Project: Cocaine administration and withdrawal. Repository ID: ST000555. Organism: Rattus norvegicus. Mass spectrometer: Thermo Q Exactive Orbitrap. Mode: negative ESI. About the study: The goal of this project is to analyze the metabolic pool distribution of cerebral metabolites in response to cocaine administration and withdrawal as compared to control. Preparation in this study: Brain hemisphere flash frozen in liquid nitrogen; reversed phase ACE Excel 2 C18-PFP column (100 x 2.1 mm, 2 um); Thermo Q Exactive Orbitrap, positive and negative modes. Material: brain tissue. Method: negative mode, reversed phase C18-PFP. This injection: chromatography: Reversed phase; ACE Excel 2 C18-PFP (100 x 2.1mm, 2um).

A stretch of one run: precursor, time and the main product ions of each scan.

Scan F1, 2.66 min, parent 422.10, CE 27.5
405.00   100 | 377.94   32 | 406.03   7 | 334.20   6

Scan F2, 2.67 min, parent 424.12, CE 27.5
407.03   100 | 406.10   23 | 379.17   11 | 405.30   7 | 408.08   4

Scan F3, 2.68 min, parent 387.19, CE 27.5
305.02   100 | 290.10   45 | 263.06   27 | 268.17   25 | 306.03   22 | 258.11   9 | 368.29   9 | 291.15   8 | 246.16   7 | 190.09   7 | 248.19   6 | 342.37   5 | 229.04   5 | 274.97   5 | 264.15   4 | 292.05   4 | 369.25   4

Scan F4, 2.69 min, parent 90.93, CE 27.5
90.91   100 | 70.96   8 | 58.90   5 | 88.87   3

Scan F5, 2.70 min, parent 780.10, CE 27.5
770.86   100 | 762.41   74 | 771.55   63 | 761.56   40 | 756.71   11 | 755.90   10 | 744.55   9 | 763.30   7 | 743.53   7 | 736.30   7 | 708.53   5 | 741.03   5 | 700.48   5 | 749.43   4 | 758.16   4 | 764.80   4

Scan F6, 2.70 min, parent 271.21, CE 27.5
131.00   100 | 196.04   45 | 227.09   34 | 197.19   18 | 112.95   12 | 209.01   11 | 253.07   7 | 228.25   5 | 132.02   5

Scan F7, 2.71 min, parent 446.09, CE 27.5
366.09   100 | 367.13   16 | 364.22   13 | 429.09   7 | 334.13   6

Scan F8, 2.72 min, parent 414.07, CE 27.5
355.14   100 | 338.14   26 | 396.17   4

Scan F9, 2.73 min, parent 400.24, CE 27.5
383.09   100 | 192.01   37 | 207.10   16 | 190.06   10

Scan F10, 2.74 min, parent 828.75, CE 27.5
414.12   100 | 338.10   37 | 355.18   13 | 294.02   5

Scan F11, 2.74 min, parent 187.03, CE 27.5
186.89   100 | 106.91   46 | 79.83   29 | 80.86   26 | 125.09   3 | 142.89   2 | 108.03   2

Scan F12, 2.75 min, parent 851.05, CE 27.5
436.07   100 | 792.18   43 | 360.16   38 | 834.04   19 | 377.19   14 | 316.01   12 | 775.15   11 | 733.28   7 | 414.23   6 | 419.07   5

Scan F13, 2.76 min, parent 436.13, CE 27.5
377.07   100 | 360.06   45 | 419.05   17 | 378.08   16 | 361.06   9 | 420.17   4

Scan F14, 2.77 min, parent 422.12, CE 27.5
405.08   100 | 377.99   17 | 406.24   11

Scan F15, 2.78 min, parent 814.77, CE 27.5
414.11   100 | 400.18   83 | 797.50   52 | 338.09   43 | 383.16   30 | 763.02   21 | 798.30   20 | 796.19   19 | 725.42   19 | 753.38   19 | 355.20   19 | 695.50   16 | 795.10   16 | 715.03   14 | 436.06   14 | 769.75   14 | 783.12   12 | 615.25   12

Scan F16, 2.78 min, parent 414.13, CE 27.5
355.18   100 | 338.01   39 | 396.22   6 | 397.08   5

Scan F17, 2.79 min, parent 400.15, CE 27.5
191.98   100 | 383.11   92 | 207.11   47 | 190.12   21

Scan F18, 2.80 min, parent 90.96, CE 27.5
90.94   100 | 71.00   8 | 58.99   5 | 88.97   2

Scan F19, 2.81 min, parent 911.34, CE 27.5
867.47   100 | 868.48   37 | 823.41   14 | 824.42   8 | 891.93   6

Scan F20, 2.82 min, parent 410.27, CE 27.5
392.19   100 | 281.16   94 | 263.10   49 | 127.89   26 | 393.27   25 | 282.21   18 | 366.33   8 | 219.20   7 | 264.13   5 | 348.36   5 | 220.19   4

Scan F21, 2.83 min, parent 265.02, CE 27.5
193.00   100 | 223.05   65 | 237.06   48 | 194.02   28 | 250.06   19 | 178.07   17 | 206.13   14 | 160.14   14 | 190.99   13 | 231.10   11 | 189.11   10 | 179.06   9 | 172.05   8 | 223.95   7 | 235.10   6 | 173.10   6 | 152.04   6 | 264.94   5

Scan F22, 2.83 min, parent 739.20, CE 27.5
708.15   100 | 730.00   69 | 721.58   65 | 720.88   52 | 708.97   24 | 699.16   24 | 710.23   14 | 717.02   9 | 646.06   9 | 666.31   8 | 699.91   5 | 615.13   5 | 674.60   4 | 637.14   4

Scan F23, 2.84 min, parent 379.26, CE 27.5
217.12   100 | 218.08   9

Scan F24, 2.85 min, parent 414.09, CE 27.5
355.09   100 | 338.07   39 | 397.12   7 | 396.12   7

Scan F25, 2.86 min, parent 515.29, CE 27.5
471.23   100 | 496.24   66 | 498.14   56 | 497.24   52 | 452.49   40 | 470.06   29 | 423.77   22 | 499.07   21 | 454.02   20 | 389.04   15 | 443.14   14 | 380.06   14 | 325.14   13 | 468.08   13 | 434.35   12 | 224.82   11 | 237.09   10 | 506.23   10

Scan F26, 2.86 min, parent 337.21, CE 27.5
257.18   100 | 258.14   19 | 96.91   17 | 294.08   13 | 319.16   5

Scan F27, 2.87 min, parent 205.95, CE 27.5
162.06   100 | 160.92   6

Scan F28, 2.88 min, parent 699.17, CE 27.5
383.12   100 | 341.03   88 | 442.89   27 | 442.17   16 | 280.88   10 | 681.17   10 | 639.56   9 | 655.19   9 | 539.21   7 | 682.47   7 | 263.01   7 | 340.35   6 | 221.07   6 | 679.90   5 | 255.28   5 | 666.21   5 | 451.01   4

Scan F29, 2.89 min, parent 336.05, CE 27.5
256.06   100 | 257.04   17

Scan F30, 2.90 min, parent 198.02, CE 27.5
180.95   100

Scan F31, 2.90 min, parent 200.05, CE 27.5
182.95   100 | 181.89   20

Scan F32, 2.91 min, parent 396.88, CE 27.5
198.10   100

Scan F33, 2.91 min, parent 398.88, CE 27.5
197.93   100 | 198.96   60 | 200.03   45

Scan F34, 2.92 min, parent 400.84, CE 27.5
200.04   100 | 199.07   94 | 197.99   90 | 200.92   84 | 383.16   8 | 382.14   5 | 272.22   4

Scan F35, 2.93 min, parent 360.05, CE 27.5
269.95   100 | 312.12   51 | 198.06   23 | 299.96   6 | 342.10   4

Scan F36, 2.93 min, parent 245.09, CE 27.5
201.06   100

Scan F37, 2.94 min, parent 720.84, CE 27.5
360.10   100 | 269.93   25 | 312.16   9

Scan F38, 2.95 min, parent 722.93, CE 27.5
360.05   100 | 361.01   30 | 269.96   26 | 311.97   8 | 271.00   6

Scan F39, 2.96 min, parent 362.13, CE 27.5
272.11   100 | 271.10   57 | 314.12   55 | 313.04   29 | 200.10   25 | 270.01   13 | 199.14   9 | 198.04   6 | 302.12   5 | 344.02   5

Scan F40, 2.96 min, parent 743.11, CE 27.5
653.01   100 | 581.05   59 | 563.10   14 | 491.13   10 | 360.07   8 | 269.95   7 | 292.07   6 | 654.13   6 | 582.06   6

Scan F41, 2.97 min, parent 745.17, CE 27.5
655.07   100 | 653.97   44 | 583.14   42 | 582.19   19 | 565.21   13 | 384.01   9 | 486.01   8 | 493.05   6 | 581.04   5 | 564.13   5 | 546.15   5

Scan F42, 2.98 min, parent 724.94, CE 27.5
362.11   100 | 360.01   100 | 361.06   35 | 363.08   27 | 270.07   23 | 271.98   22 | 314.14   10 | 271.05   9 | 272.99   6 | 312.04   5 | 313.20   5

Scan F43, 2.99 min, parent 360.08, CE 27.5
269.97   100 | 312.10   39 | 198.08   22 | 341.94   7 | 323.98   6 | 300.01   5

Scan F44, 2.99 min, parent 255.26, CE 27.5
240.06   100 | 212.00   28 | 241.07   13 | 255.20   9 | 211.08   5

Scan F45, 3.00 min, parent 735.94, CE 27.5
359.95   100 | 270.02   19 | 624.41   10 | 312.14   9

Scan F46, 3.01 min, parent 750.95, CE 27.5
375.24   100 | 255.06   38

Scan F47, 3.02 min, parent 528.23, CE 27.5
366.17   100 | 334.13   33 | 367.25   13 | 390.15   6 | 335.21   6

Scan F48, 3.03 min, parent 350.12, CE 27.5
306.10   100

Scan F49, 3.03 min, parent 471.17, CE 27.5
309.13   100 | 233.14   6 | 277.06   5

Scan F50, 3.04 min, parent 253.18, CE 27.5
130.92   100 | 209.04   38 | 178.02   20 | 73.88   10 | 132.01   7 | 113.02   6 | 210.11   4

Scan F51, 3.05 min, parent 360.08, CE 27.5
270.02   100 | 312.06   42 | 198.00   20 | 342.13   11 | 324.17   7 | 341.46   7

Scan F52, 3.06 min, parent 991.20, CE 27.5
976.29   100 | 973.19   36 | 967.27   35 | 482.41   30 | 977.08   29 | 974.14   17 | 968.13   11 | 837.39   11 | 959.12   7 | 932.62   7 | 885.34   6 | 483.36   5 | 878.36   5

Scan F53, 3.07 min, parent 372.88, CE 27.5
241.05   100 | 255.13   48 | 283.10   31 | 285.16   25 | 243.11   20 | 355.10   10 | 257.14   7

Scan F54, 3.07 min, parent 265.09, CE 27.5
193.99   100 | 205.99   8 | 194.99   7

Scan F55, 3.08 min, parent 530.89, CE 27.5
265.16   100

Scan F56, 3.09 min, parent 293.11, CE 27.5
249.07   100 | 250.12   14

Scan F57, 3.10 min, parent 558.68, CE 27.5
293.11   100 | 428.18   6

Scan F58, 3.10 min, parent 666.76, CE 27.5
651.10   100 | 655.57   48 | 646.85   40 | 647.61   15 | 575.95   14 | 598.22   13 | 652.65   12 | 656.24   12 | 293.18   11 | 640.17   10 | 653.51   10 | 554.28   9 | 483.59   9 | 478.14   8 | 577.07   8 | 649.26   7 | 622.05   5 | 631.45   5

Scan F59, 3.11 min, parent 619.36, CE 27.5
575.41   100 | 226.11   27 | 601.11   26 | 505.41   25 | 576.39   24 | 409.23   19 | 208.02   19 | 211.07   14 | 595.99   13 | 600.11   11 | 357.24   10 | 603.15   9 | 264.07   8 | 293.04   8 | 504.34   8 | 448.39   8 | 602.08   6 | 454.46   6

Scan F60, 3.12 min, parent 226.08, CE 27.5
180.94   100 | 182.02   42 | 183.05   4

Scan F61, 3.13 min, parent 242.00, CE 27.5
224.97   100

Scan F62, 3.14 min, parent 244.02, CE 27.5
226.90   100 | 225.93   10

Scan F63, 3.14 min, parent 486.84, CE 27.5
241.98   100 | 244.01   85 | 243.02   12 | 225.00   6 | 227.06   5

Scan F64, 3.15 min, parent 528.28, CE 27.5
366.10   100 | 334.18   29 | 367.25   14 | 335.17   4

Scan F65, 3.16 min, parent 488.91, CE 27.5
243.96   100 | 408.14   21 | 242.97   18 | 241.97   18 | 244.96   17 | 226.84   7 | 409.20   5

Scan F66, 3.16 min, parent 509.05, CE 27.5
241.95   100 | 243.94   96 | 224.88   19 | 242.96   19 | 226.96   16 | 265.04   12 | 244.98   7

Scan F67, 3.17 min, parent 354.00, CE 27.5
326.05   100

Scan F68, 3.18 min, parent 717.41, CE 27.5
702.06   100 | 706.50   54 | 697.67   30 | 699.44   25 | 703.01   21 | 693.71   13 | 687.98   12 | 698.43   10 | 473.19   9 | 328.22   9 | 700.48   8 | 686.66   8 | 477.97   8 | 672.46   7 | 673.76   7 | 704.35   7 | 606.52   6 | 483.86   6

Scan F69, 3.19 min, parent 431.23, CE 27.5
351.18   100 | 319.18   70 | 349.20   48 | 352.11   21 | 320.15   15 | 275.22   13 | 305.14   11 | 350.19   10 | 273.17   8 | 241.23   4 | 413.22   4

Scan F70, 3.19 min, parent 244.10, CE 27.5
226.93   100 | 226.17   11 | 227.85   11 | 225.31   10

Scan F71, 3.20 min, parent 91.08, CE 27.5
90.98   100 | 70.92   7 | 58.99   3 | 88.92   2

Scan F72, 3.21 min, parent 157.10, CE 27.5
157.01   100 | 113.00   6 | 139.04   6 | 70.98   1 | 110.90   1 | 137.93   1

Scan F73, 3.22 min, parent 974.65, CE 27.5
953.19   100 | 952.46   71 | 930.74   34 | 959.76   28 | 937.82   18 | 943.87   17 | 951.37   12 | 956.03   12 | 956.66   11 | 931.61   9 | 957.60   8 | 965.03   8 | 938.57   7 | 960.59   4

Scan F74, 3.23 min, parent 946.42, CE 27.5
916.51   100 | 917.47   49 | 482.33   26 | 928.51   23 | 929.41   14 | 898.47   8 | 899.47   6
